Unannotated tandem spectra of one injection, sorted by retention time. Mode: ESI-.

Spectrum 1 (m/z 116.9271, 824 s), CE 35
57.0331 1
59.0122 1
60.9916 16
72.9683 6
73.0280 6
74.9922 2
90.9698 1
99.0069 1
99.9242 19
116.9270 100

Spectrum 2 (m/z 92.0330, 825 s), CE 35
54.4868 7
73.0101 17
75.9888 9
92.0330 100

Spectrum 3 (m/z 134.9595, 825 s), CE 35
64.0932 4
72.9915 6
75.0074 8
76.9686 7
78.9574 5
82.0582 5
90.9698 100
94.9791 39
94.9915 72
107.0485 8
109.9405 34
134.9590 29

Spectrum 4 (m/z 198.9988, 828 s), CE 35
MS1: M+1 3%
58.9924 21
68.9943 25
78.9572 2
128.9953 100
146.9861 13
154.9583 6
176.9411 2

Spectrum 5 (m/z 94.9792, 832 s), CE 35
76.9685 100
94.9791 58

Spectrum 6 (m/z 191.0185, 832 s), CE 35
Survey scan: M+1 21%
57.0332 9
74.9923 5
85.0280 34
87.0073 88
88.0108 7
90.9700 6
111.0074 100
112.0107 16
117.1085 4
129.0175 9
150.1130 6
150.9584 6
164.9384 21
191.0186 9

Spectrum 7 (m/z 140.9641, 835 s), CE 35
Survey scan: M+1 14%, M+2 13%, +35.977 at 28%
56.9943 3
74.9923 100
75.9931 5
78.9576 3
117.0394 2
140.9642 5

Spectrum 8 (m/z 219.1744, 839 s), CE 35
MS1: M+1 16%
78.9577 1
219.1745 100

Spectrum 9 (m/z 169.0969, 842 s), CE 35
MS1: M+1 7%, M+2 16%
78.9575 36
86.9672 7
125.0958 10
150.9364 8
169.0968 100

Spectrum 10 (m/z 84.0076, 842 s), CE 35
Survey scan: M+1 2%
56.4407 77
61.6873 84
67.4629 80
78.4818 93
81.1036 100

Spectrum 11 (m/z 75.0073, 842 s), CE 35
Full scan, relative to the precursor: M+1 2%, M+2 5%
54.9438 2
56.8527 2
63.1466 3
63.2375 2
70.7742 3
72.9916 6
73.0281 6
75.0073 100

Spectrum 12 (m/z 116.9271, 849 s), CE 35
59.0124 1
60.9916 15
72.9682 6
73.0279 8
74.9922 2
85.0202 1
90.9699 1
99.9242 18
104.9753 1
116.9270 100

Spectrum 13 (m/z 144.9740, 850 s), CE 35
56.9944 100
60.9915 10
83.0486 17
100.9839 21
101.0592 21
103.9353 6

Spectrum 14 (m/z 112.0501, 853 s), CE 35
59.0340 5
68.9942 49
91.0022 5
112.0501 100

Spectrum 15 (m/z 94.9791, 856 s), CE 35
76.9685 100
94.9791 63

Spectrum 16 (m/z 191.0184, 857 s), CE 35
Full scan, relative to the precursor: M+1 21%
60.0146 4
85.0281 25
87.0073 100
90.9698 7
111.0074 75
112.0106 14
129.0182 11
164.9382 23
167.9553 7
168.9480 6

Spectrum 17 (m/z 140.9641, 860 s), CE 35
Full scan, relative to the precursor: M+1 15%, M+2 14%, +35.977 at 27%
56.9944 3
74.9923 100
75.9930 6
140.9642 5

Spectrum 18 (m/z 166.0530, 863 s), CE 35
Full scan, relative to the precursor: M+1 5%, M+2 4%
60.9917 2
68.9943 11
79.9558 37
80.9636 4
122.0313 1
122.9659 6
140.9767 3
166.0529 100

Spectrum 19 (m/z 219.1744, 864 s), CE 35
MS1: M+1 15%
78.9575 1
219.1743 100

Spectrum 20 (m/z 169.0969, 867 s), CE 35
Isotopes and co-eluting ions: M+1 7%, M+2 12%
67.0476 7
71.0121 10
71.0645 7
125.0960 11
150.9366 13
153.9906 8
169.0967 100

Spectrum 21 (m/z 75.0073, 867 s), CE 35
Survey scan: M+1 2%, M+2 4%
54.1461 3
61.6224 3
62.0578 3
72.9914 4
73.0278 8
75.0072 100

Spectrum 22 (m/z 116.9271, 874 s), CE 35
57.0331 1
59.0122 1
60.9917 16
72.9683 6
73.0280 8
74.9651 1
74.9924 4
90.9700 1
99.9242 18
100.9241 1
103.9370 1
116.9270 100

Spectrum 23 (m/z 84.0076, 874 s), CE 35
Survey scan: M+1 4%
50.0595 76
53.9290 81
54.9971 94
55.0191 94
60.9435 94
61.0574 86
63.9932 98
64.9139 88
65.9497 100

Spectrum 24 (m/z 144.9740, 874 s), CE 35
56.9944 100
60.9917 18
71.0484 5
83.0487 6
99.0414 5
99.0795 5
100.9843 18
101.0594 13
133.1106 6

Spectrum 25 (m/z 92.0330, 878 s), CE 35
72.9858 7
73.0100 24
74.9891 11
92.0329 100

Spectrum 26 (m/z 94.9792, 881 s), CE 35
76.9685 100
94.9791 62

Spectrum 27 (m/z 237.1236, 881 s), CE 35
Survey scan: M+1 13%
59.0123 3
61.9868 5
78.9575 7
166.0528 15
193.1328 15
218.9095 5
237.1237 100

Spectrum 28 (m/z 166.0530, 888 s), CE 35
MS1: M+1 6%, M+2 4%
60.9916 2
68.9942 10
79.9558 39
80.9636 4
122.0314 1
122.9660 6
140.9764 4
166.0529 100

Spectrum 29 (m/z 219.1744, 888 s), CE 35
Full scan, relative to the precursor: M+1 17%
219.0902 1
219.1744 100
219.2100 1
219.2476 1
219.2700 1

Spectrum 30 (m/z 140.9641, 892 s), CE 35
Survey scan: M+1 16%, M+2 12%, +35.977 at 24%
56.9943 3
74.9923 100
75.9931 6
117.0393 3
140.9640 2

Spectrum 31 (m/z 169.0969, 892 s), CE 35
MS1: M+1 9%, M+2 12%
64.8985 7
71.0121 11
125.0957 17
142.1220 9
169.0971 100

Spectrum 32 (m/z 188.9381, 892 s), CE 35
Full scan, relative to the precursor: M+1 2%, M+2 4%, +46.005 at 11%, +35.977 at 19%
56.9944 73
59.9838 14
74.9921 4
82.9737 4
102.0549 3
114.9636 15
129.0114 3
148.9605 25
188.9381 100

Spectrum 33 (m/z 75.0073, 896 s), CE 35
72.9917 6
75.0073 100

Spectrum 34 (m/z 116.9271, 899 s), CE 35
57.0331 1
59.0123 1
60.9916 19
72.9682 8
73.0280 10
74.9922 3
87.0434 1
90.9696 1
99.9242 18
116.9270 100

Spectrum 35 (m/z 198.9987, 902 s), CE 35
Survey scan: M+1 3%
58.9924 23
68.9943 23
74.9922 2
78.9576 3
128.9954 100
130.9910 3
146.9862 13
154.9588 9
176.9409 3
180.9554 2

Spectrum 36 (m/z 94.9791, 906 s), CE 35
76.9685 100
94.9791 62

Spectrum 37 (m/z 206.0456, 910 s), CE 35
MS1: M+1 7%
56.9943 5
74.9923 17
79.9558 6
140.9645 7
144.8575 2
166.0529 100
188.9381 7

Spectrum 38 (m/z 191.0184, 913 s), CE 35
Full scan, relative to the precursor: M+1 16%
73.0126 10
85.0279 21
87.0073 100
94.9923 14
111.0073 87
112.0106 13
148.1692 10
164.9381 74

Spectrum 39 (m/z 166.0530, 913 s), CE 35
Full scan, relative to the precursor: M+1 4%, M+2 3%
60.9916 3
68.9943 11
79.9558 36
80.9637 3
122.0315 1
122.9660 8
140.9766 4
166.0529 100

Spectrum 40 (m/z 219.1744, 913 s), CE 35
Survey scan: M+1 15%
219.0858 1
219.1744 100
219.2187 1
219.2515 1
219.2738 1

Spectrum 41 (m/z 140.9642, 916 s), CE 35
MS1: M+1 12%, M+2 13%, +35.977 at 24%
56.9943 3
74.9923 100
75.9932 8

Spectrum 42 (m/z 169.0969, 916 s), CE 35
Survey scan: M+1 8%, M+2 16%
71.0122 8
106.9910 7
125.0959 15
142.1220 9
152.1066 8
169.0967 100

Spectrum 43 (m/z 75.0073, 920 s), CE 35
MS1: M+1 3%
56.3543 3
65.4546 3
72.9916 4
73.0280 6
75.0072 100

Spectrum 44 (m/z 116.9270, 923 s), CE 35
54.0717 1
59.0123 1
60.9916 16
61.0833 1
72.9682 8
73.0280 6
74.9922 2
90.9700 1
99.9241 15
100.9245 2
116.9270 100

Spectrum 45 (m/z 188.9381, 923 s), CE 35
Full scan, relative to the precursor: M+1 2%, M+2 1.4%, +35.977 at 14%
56.9944 61
59.9838 8
74.9923 3
79.9904 2
97.1321 2
99.0409 3
108.8809 2
114.9631 13
140.8249 2
144.0927 2
144.9382 2
148.9606 14
152.8805 2
162.9587 3
181.9250 2
188.9380 100

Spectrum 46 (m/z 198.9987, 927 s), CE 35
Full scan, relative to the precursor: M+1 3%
58.9924 23
68.9942 30
78.9577 3
90.9702 2
128.9953 100
130.9912 2
146.9860 16
154.9586 12
172.9755 3
176.9405 3

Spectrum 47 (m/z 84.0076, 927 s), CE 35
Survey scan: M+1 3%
50.2042 85
59.3751 88
70.1495 95
74.4123 100

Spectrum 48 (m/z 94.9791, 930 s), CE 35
76.9685 100
94.9791 62

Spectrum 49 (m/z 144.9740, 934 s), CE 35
56.9944 100
60.9916 11
71.0486 4
83.0487 10
99.0414 5
100.9841 14
101.0594 9
139.8418 4
141.9850 4

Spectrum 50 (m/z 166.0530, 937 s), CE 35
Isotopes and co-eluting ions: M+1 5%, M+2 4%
56.9942 2
60.9916 4
68.9943 12
79.9558 35
80.9636 3
122.0312 1
122.9661 12
140.9765 6
166.0529 100

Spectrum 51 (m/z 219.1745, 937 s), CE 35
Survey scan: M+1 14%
78.9575 1
219.1744 100

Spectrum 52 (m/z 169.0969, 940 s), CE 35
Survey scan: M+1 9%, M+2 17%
106.0443 7
125.0958 20
150.9377 8
169.0970 100

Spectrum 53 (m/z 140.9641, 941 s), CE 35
56.9943 4
74.9923 100
75.9930 5
122.9662 3
140.9642 3

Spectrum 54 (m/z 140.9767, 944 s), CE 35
56.9942 8
60.9916 2
74.9923 100
75.9930 6

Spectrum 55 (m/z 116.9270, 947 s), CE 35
59.0125 2
60.9916 47
72.9682 20
73.0280 20
74.9922 6
90.9698 4
99.0072 4
99.9241 19
116.9270 100

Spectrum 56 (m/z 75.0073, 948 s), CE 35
50.5281 3
52.8170 3
54.5022 3
58.3212 3
72.9913 5
73.0281 6
75.0073 100

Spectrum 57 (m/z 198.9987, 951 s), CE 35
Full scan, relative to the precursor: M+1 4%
58.9925 21
68.9943 27
128.9953 100
146.9861 13
154.9586 8
176.9414 2

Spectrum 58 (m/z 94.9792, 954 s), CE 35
76.9685 100
94.9791 60

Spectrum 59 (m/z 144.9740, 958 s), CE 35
56.9944 100
60.9917 15
83.0488 7
93.0186 2
99.0413 4
100.9249 2
100.9840 15
101.0592 7

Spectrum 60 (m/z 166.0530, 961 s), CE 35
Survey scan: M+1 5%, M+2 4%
56.9943 3
60.9916 6
68.9943 14
79.9558 36
80.9636 3
122.0312 1
122.9661 22
140.9766 11
166.0529 100

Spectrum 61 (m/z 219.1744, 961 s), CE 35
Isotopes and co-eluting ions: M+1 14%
219.0926 1
219.1744 100
219.2095 1
219.2681 1

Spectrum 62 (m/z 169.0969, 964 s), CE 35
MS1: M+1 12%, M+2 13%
57.9608 8
61.0149 7
125.0955 21
169.0971 100

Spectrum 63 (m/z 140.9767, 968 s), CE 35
56.9944 9
60.9918 4
74.9923 100
75.9930 4
117.0388 3
122.9661 5
140.9766 2

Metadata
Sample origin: Mus musculus
Acquired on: Thermo Q Exactive Orbitrap
Preparation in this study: Tissue homogenized in 80% methanol by bead mill, serum extracted with methanol, dried and reconstituted in 50% acetonitrile; ZIC-pHILIC UHPLC on Q Exactive Orbitrap, polarity switching.
Material: fetal brain
Treatment: 13C-glucose infusion of dam for 3 hours
Genotype: Akita diabetic dam
Health: diabetic pregnancy (hyperglycemic)
Time: embryonic day 18
Title: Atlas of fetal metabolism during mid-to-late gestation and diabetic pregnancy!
